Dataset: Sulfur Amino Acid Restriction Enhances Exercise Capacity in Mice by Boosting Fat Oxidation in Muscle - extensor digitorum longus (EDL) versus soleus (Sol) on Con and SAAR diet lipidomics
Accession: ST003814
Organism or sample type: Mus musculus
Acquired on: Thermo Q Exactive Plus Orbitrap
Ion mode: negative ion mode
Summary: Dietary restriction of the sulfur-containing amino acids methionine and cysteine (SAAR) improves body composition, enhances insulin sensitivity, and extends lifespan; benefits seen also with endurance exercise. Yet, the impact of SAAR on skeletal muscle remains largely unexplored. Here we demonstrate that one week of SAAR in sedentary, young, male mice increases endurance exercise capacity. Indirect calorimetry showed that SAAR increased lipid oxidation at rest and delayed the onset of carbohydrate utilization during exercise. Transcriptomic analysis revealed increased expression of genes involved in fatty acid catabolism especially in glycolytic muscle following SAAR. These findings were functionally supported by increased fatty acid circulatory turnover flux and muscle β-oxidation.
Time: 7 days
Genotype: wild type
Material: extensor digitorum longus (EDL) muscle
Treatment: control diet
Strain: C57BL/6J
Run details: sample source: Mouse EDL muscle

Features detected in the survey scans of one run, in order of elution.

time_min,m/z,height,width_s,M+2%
6.71,453.190,6.3e5,10,-
6.71,381.229,5.3e5,28,-
6.71,287.223,4.3e5,24,-
6.71,457.281,4.1e5,46,-
6.71,811.434,4.1e5,39,-
6.71,363.182,4.0e5,40,-
6.71,647.329,3.7e5,57,-
6.71,225.025,3.4e5,14,-
6.71,587.306,3.2e5,45,-
6.71,559.313,2.7e5,53,-
6.71,479.286,2.0e5,20,-
6.71,795.439,1.9e5,20,-
6.71,707.385,1.7e5,35,-
6.71,717.332,1.6e5,14,-
6.74,239.060,9.9e5,15,-
6.74,665.339,7.0e5,49,-
6.74,311.187,6.2e5,36,-
6.74,715.332,5.7e5,35,-
6.74,737.397,5.0e5,43,-
6.74,309.135,4.6e5,10,-
6.74,224.028,4.6e5,15,-
6.74,591.339,3.9e5,40,-
6.74,737.360,3.5e5,49,-
6.74,735.381,3.0e5,61,-
6.74,957.491,2.6e5,24,-
6.74,483.297,2.5e5,57,-
6.74,571.311,2.4e5,34,-
6.74,355.177,2.2e5,86,-
6.74,265.143,2.2e5,10,-
6.74,719.386,2.1e5,40,-
6.74,713.317,2.0e5,21,-
6.74,665.303,2.0e5,10,-
6.74,779.408,1.9e5,43,-
6.74,555.223,1.7e5,7,-
6.74,445.282,1.7e5,24,-
6.74,377.198,1.6e5,7,-
6.74,610.312,1.6e5,6,-
6.76,599.248,9.9e5,13,29
6.76,323.187,7.2e5,21,-
6.76,267.160,4.9e5,56,-
6.76,365.197,4.8e5,67,-
6.76,219.176,4.5e5,13,-
6.76,626.267,4.2e5,13,-
6.76,439.270,3.7e5,32,-
6.76,721.365,3.2e5,68,-
6.76,224.166,3.1e5,8,-
6.76,415.271,2.7e5,32,-
6.76,791.370,2.3e5,17,-
6.76,869.438,1.7e5,31,-
6.76,749.361,1.6e5,7,-
6.78,345.148,8.7e5,11,-
6.78,329.140,6.4e5,10,-
6.78,684.310,4.8e5,17,-
6.78,469.365,3.3e5,8,-
6.78,795.402,3.1e5,52,-
6.78,347.144,2.5e5,8,-
6.78,379.213,1.8e5,52,-
6.78,511.291,1.6e5,39,-
6.78,539.323,1.6e5,46,-
6.81,301.202,7.7e5,28,-
6.81,349.130,4.9e5,10,-
6.81,659.288,2.4e5,13,-
6.81,329.197,2.3e5,49,-
6.81,653.340,2.1e5,21,-
6.81,391.213,1.7e5,56,-
6.81,554.246,1.6e5,6,-
6.81,585.328,1.3e5,18,-
6.83,277.181,9.6e5,10,-
6.83,229.181,9.2e5,17,-
6.83,311.150,8.9e5,28,-
6.83,517.302,3.5e5,45,-
6.83,391.175,3.1e5,10,-
6.83,883.455,2.8e5,29,-
6.83,328.221,2.3e5,35,-
6.83,543.318,2.0e5,36,-
6.83,553.280,1.8e5,6,-
6.83,494.049,1.5e5,14,-
6.85,315.218,8.7e5,14,-
6.85,375.181,7.8e5,20,-
6.85,325.202,7.3e5,59,-
6.85,385.260,5.6e5,45,-
6.85,249.186,4.7e5,11,-
6.85,369.229,4.7e5,52,-
6.85,367.213,4.2e5,67,-
6.85,427.270,3.9e5,52,-
6.85,499.292,3.0e5,54,-
6.85,469.281,2.4e5,57,-
6.85,373.260,1.7e5,32,-
6.85,648.331,1.3e5,11,-
6.88,277.145,5.9e5,29,-
6.88,237.150,3.5e5,66,-
6.88,233.118,3.4e5,10,-
6.88,719.348,3.2e5,45,-
6.88,333.171,2.5e5,47,-
6.88,453.286,2.3e5,47,-
6.88,405.251,2.0e5,8,-
6.88,557.333,2.0e5,46,-
6.88,409.260,1.8e5,52,-
6.88,291.124,1.6e5,8,-
6.88,425.219,1.5e5,20,-
